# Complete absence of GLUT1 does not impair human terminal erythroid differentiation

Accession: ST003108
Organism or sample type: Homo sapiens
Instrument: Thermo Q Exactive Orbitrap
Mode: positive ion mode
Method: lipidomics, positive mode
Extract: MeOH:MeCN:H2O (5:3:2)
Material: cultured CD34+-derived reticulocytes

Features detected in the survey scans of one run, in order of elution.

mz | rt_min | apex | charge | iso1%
170.1539 | 4.59 | 1.2e5 | - | -
161.0960 | 4.59 | 8.3e4 | - | -
437.2376 | 4.59 | 6.9e4 | - | -
167.1067 | 4.59 | 6.6e4 | - | -
237.1484 | 4.59 | 4.5e4 | - | -
181.0859 | 4.59 | 4.2e4 | - | -
156.1383 | 4.59 | 3.8e4 | - | -
149.0961 | 4.59 | 3.7e4 | - | -
301.1646 | 4.59 | 3.7e4 | - | -
257.1386 | 4.59 | 3.6e4 | - | -
306.1547 | 4.59 | 3.4e4 | - | -
285.2423 | 4.59 | 2.9e4 | - | -
227.1640 | 4.59 | 2.8e4 | - | -
309.2059 | 4.59 | 2.7e4 | - | -
493.4074 | 4.59 | 2.7e4 | - | -
357.1908 | 4.59 | 2.6e4 | - | -
320.1701 | 4.59 | 2.5e4 | - | -
245.1384 | 4.59 | 2.4e4 | - | -
258.1701 | 4.59 | 2.1e4 | - | -
133.0681 | 4.59 | 2.1e4 | - | -
271.0505 | 4.61 | 1.7e5 | - | -
169.0859 | 4.61 | 1.4e5 | - | -
204.0197 | 4.61 | 1.4e5 | - | -
193.0064 | 4.61 | 1.2e5 | - | -
225.1960 | 4.61 | 8.6e4 | - | -
288.0658 | 4.61 | 7.4e4 | - | -
252.1674 | 4.61 | 6.5e4 | - | -
163.0753 | 4.61 | 6.4e4 | - | -
210.0841 | 4.61 | 5.9e4 | - | -
231.0682 | 4.61 | 5.6e4 | - | -
262.1498 | 4.61 | 5.2e4 | - | -
239.1276 | 4.61 | 5.2e4 | - | -
215.1279 | 4.61 | 5.1e4 | - | -
435.1417 | 4.61 | 5.0e4 | - | -
196.1332 | 4.61 | 4.6e4 | - | -
221.1172 | 4.61 | 4.5e4 | - | -
283.1539 | 4.61 | 4.5e4 | - | -
304.1753 | 4.61 | 4.1e4 | - | -
175.1117 | 4.61 | 4.1e4 | - | -
643.3457 | 4.61 | 3.6e4 | - | -
186.1124 | 4.61 | 3.5e4 | - | -
295.1903 | 4.61 | 3.4e4 | - | -
157.0859 | 4.61 | 3.4e4 | - | -
418.2457 | 4.61 | 3.3e4 | - | -
159.1168 | 4.61 | 3.0e4 | - | -
165.1274 | 4.61 | 2.6e4 | - | -
132.1432 | 4.61 | 2.6e4 | - | -
259.1540 | 4.61 | 2.4e4 | - | -
721.4123 | 4.61 | 2.0e4 | - | -
202.0923 | 4.64 | 9.1e4 | - | -
137.0961 | 4.64 | 7.5e4 | - | -
265.1433 | 4.64 | 7.2e4 | - | -
208.1179 | 4.64 | 6.9e4 | - | -
198.1488 | 4.64 | 5.8e4 | - | -
155.1066 | 4.64 | 5.5e4 | - | -
230.0238 | 4.64 | 4.6e4 | - | -
372.3197 | 4.64 | 3.1e4 | - | -
261.1484 | 4.64 | 3.1e4 | - | -
299.1851 | 4.64 | 2.8e4 | - | -
460.2899 | 4.64 | 2.5e4 | - | -
241.2218 | 4.64 | 2.4e4 | - | -
321.2058 | 4.64 | 2.3e4 | - | -
290.1597 | 4.66 | 9.8e4 | - | -
348.2014 | 4.66 | 4.2e4 | - | -
297.1695 | 4.66 | 4.0e4 | - | -
251.0467 | 4.66 | 3.7e4 | - | -
278.1597 | 4.66 | 3.1e4 | - | -
353.3412 | 4.66 | 2.8e4 | - | -
239.2004 | 4.66 | 2.7e4 | - | -
464.3730 | 4.66 | 2.6e4 | - | -
479.2839 | 4.66 | 2.2e4 | - | -
193.0859 | 4.68 | 2.8e4 | - | -
195.1856 | 4.68 | 2.7e4 | - | -
424.3633 | 4.68 | 2.4e4 | - | -
288.1803 | 4.68 | 2.4e4 | - | -
360.2082 | 4.70 | 8.0e4 | - | -
253.1798 | 4.70 | 3.9e4 | - | -
197.1537 | 4.70 | 3.4e4 | - | -
213.1594 | 4.70 | 2.4e4 | - | -
396.2283 | 4.72 | 1.4e5 | - | -
190.1074 | 4.72 | 5.3e4 | - | -
170.1650 | 4.72 | 4.2e4 | - | -
420.2636 | 4.72 | 3.3e4 | - | -
171.0651 | 4.72 | 3.3e4 | - | -
292.1752 | 4.72 | 3.2e4 | - | -
167.0703 | 4.72 | 3.1e4 | - | -
293.2107 | 4.72 | 2.4e4 | - | -
256.1840 | 4.74 | 8.3e4 | - | -
678.3631 | 4.74 | 5.9e4 | 1 | 39
469.0921 | 4.74 | 5.4e4 | - | -
471.0882 | 4.74 | 4.6e4 | - | -
451.1191 | 4.74 | 4.1e4 | - | -
470.0900 | 4.74 | 4.0e4 | - | -
752.3999 | 4.74 | 2.7e4 | - | -
225.2091 | 4.77 | 1.6e5 | - | -
211.1934 | 4.77 | 1.2e5 | - | -
180.1019 | 4.77 | 9.7e4 | - | -
304.2998 | 4.77 | 5.1e4 | - | -
227.2062 | 4.77 | 4.5e4 | - | -
213.1905 | 4.77 | 4.0e4 | - | -
